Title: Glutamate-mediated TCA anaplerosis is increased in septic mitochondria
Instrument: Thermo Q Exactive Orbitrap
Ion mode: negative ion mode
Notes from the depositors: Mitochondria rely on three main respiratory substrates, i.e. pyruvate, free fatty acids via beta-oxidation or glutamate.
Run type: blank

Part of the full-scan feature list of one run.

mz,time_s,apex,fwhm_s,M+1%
171.103,1359,6.0e6,7,-
146.988,1360,5.3e6,21,-
103.040,1360,3.8e6,19,-
252.089,1360,1.7e6,9,14
87.045,1362,1.2e7,3,-
270.245,1362,7.8e6,63,19
376.986,1363,1.4e6,64,-
210.156,1363,1.8e6,14,-
168.994,1364,2.3e6,9,-
87.045,1365,1.2e7,16,-
314.235,1365,3.8e6,49,21
212.974,1365,2.5e6,5,-
146.988,1366,4.7e6,3,-
643.187,1366,1.7e6,41,-
223.096,1367,2.8e6,14,-
183.103,1369,1.4e6,27,-
202.117,1370,2.1e6,15,-
139.113,1370,1.3e6,20,-
210.146,1371,2.5e6,7,-
236.980,1372,6.9e6,13,-
146.988,1372,5.6e6,15,-
171.103,1372,5.5e6,12,-
212.975,1372,2.6e6,15,-
196.062,1372,2.8e6,15,12
294.983,1376,7.6e6,64,7
169.993,1378,1.4e7,30,-
212.138,1378,6.1e6,43,-
424.138,1378,3.3e6,60,-
612.181,1378,3.2e6,46,-
168.986,1378,2.9e6,13,-
449.952,1378,2.8e6,42,-
212.974,1378,2.7e6,5,-
210.146,1378,2.4e6,9,-
168.995,1378,1.5e6,10,-
154.088,1379,5.0e6,15,-
125.097,1379,3.9e6,14,-
190.992,1379,2.1e6,7,19
232.044,1380,1.1e7,30,14
556.119,1380,1.0e7,45,18
425.122,1380,4.5e6,67,19
637.140,1380,1.8e6,29,23
366.264,1380,1.4e6,83,-
724.243,1380,3.1e6,43,-
684.916,1380,2.7e6,22,13
212.975,1382,2.5e6,7,-
226.145,1383,1.0e7,19,-
212.138,1386,8.0e6,2,-
210.156,1386,2.6e6,29,-
209.167,1387,6.7e6,40,15
171.103,1387,5.4e6,89,-
273.135,1387,1.3e6,6,-
214.052,1388,4.2e6,11,12
210.145,1388,3.7e6,14,-
243.124,1388,1.3e6,15,-
354.285,1388,4.0e6,75,-
232.044,1389,1.1e7,17,-
197.138,1389,2.5e6,43,-
182.083,1390,4.6e6,11,10
212.980,1392,1.4e7,3,-
127.077,1392,1.9e6,29,-
210.145,1393,4.3e6,8,-
234.078,1393,3.0e6,9,14
422.205,1395,1.8e6,22,-
221.046,1396,3.8e6,7,12
240.125,1399,4.4e6,23,-
209.130,1399,2.6e6,95,19
211.148,1399,2.1e6,40,-
259.139,1399,1.4e6,22,-
284.188,1399,1.2e6,22,22
73.030,1399,1.2e7,22,-
85.030,1399,6.3e6,26,-
294.133,1399,5.9e6,22,14
224.130,1399,5.6e6,29,-
169.087,1399,3.9e6,26,-
254.104,1399,1.3e6,11,15
199.098,1399,1.3e6,27,-
173.119,1400,1.6e6,60,-
112.986,1400,1.5e6,100,-
210.146,1401,4.5e6,11,-
552.440,1401,2.4e6,23,-
447.249,1402,2.3e6,21,25
423.288,1402,1.3e6,31,-
293.115,1403,1.9e6,7,17
312.219,1403,1.5e6,23,-
92.996,1403,1.3e6,24,-
258.135,1403,1.2e7,22,-
270.136,1404,3.7e6,18,-
214.145,1404,2.3e6,26,16
245.140,1406,1.5e7,21,-
210.078,1406,3.0e6,10,12
210.145,1408,4.1e6,9,-
156.140,1408,2.7e6,18,-
258.172,1408,2.0e6,26,-
227.143,1408,3.0e6,5,-
357.062,1408,1.3e6,5,-
226.139,1409,5.8e6,6,-
269.140,1409,1.2e6,5,-
566.455,1410,5.0e6,19,-
181.124,1410,1.2e6,18,-
226.137,1410,2.1e6,10,-
